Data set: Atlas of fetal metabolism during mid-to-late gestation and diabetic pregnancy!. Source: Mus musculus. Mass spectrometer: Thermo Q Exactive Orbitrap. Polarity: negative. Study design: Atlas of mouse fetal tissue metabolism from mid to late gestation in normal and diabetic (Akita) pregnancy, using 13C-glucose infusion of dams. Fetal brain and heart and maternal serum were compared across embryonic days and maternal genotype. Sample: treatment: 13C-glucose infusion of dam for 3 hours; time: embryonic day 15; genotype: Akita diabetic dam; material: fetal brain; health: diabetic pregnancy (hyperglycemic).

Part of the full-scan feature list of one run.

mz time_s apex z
543.933 575 1.2e5 -
276.980 575 1.1e5 -
545.966 575 1.1e5 1
570.961 575 9.9e4 -
284.977 575 9.6e4 2
530.963 575 9.0e4 1
565.959 575 8.3e4 1
134.960 575 5.6e4 -
323.027 575 4.9e4 -
408.010 575 4.7e4 -
264.979 575 4.7e4 -
200.992 575 4.6e4 -
583.964 575 4.6e4 -
465.474 575 4.5e4 -
392.902 575 4.1e4 -
524.960 575 4.0e4 -
506.297 575 3.8e4 -
369.956 575 3.8e4 -
532.973 575 3.8e4 -
265.481 575 3.4e4 -
346.055 575 3.3e4 -
252.992 575 3.2e4 -
126.497 575 3.2e4 -
312.463 575 2.7e4 -
587.937 575 1.8e4 -
113.023 575 1.6e4 -
84.008 578 2.6e5 -
254.990 578 2.4e5 -
456.020 578 1.8e5 1
134.046 578 1.7e5 -
175.035 578 7.9e4 -
480.969 578 6.6e4 -
505.685 578 6.1e4 3
505.955 578 5.7e4 -
505.856 578 5.5e4 -
528.456 578 5.3e4 -
663.022 578 5.2e4 -
182.996 578 4.6e4 -
271.999 578 4.6e4 -
318.999 578 4.4e4 -
501.040 578 4.4e4 -
470.052 578 4.4e4 -
176.038 578 4.1e4 -
769.025 578 3.9e4 1
647.913 578 3.6e4 -
748.053 578 3.4e4 -
535.945 578 2.8e4 -
506.279 578 2.7e4 -
528.082 578 2.5e4 -
186.112 578 2.3e4 -
781.456 578 2.2e4 -
308.977 578 2.1e4 -
424.976 578 2.1e4 -
260.859 578 2.1e4 -
717.073 578 1.9e4 -
74.023 578 1.6e4 -
264.038 582 2.6e5 -
282.028 582 1.9e5 -
467.043 582 1.8e5 1
519.050 582 1.5e5 1
766.016 582 1.2e5 1
317.098 582 9.6e4 -
360.008 582 9.4e4 -
363.018 582 9.1e4 -
522.060 582 8.5e4 -
525.070 582 8.1e4 -
416.965 582 8.0e4 -
549.936 582 6.8e4 1
521.056 582 6.6e4 -
523.064 582 4.8e4 -
787.990 582 4.7e4 -
160.961 582 4.2e4 -
336.999 582 3.8e4 -
200.002 582 2.2e4 -
220.982 582 2.1e4 -
230.996 582 1.9e4 -
185.080 582 1.5e4 -
296.007 585 1.3e5 -
742.066 585 7.6e4 -
373.099 585 4.8e4 -
393.006 585 4.4e4 -
349.053 585 3.9e4 -
309.505 585 3.1e4 -
313.034 585 3.0e4 -
182.928 585 2.8e4 -
281.003 585 2.4e4 -
460.178 585 2.4e4 -
260.124 585 2.4e4 -
566.121 588 1.4e5 1
316.033 588 1.3e5 -
569.131 588 1.2e5 -
194.905 588 7.2e4 -
274.140 588 5.5e4 -
545.100 588 4.9e4 -
339.035 588 4.4e4 -
407.052 588 4.3e4 -
262.962 588 3.1e4 -
243.062 588 2.9e4 -
254.033 588 1.6e4 -
511.103 591 2.8e5 1
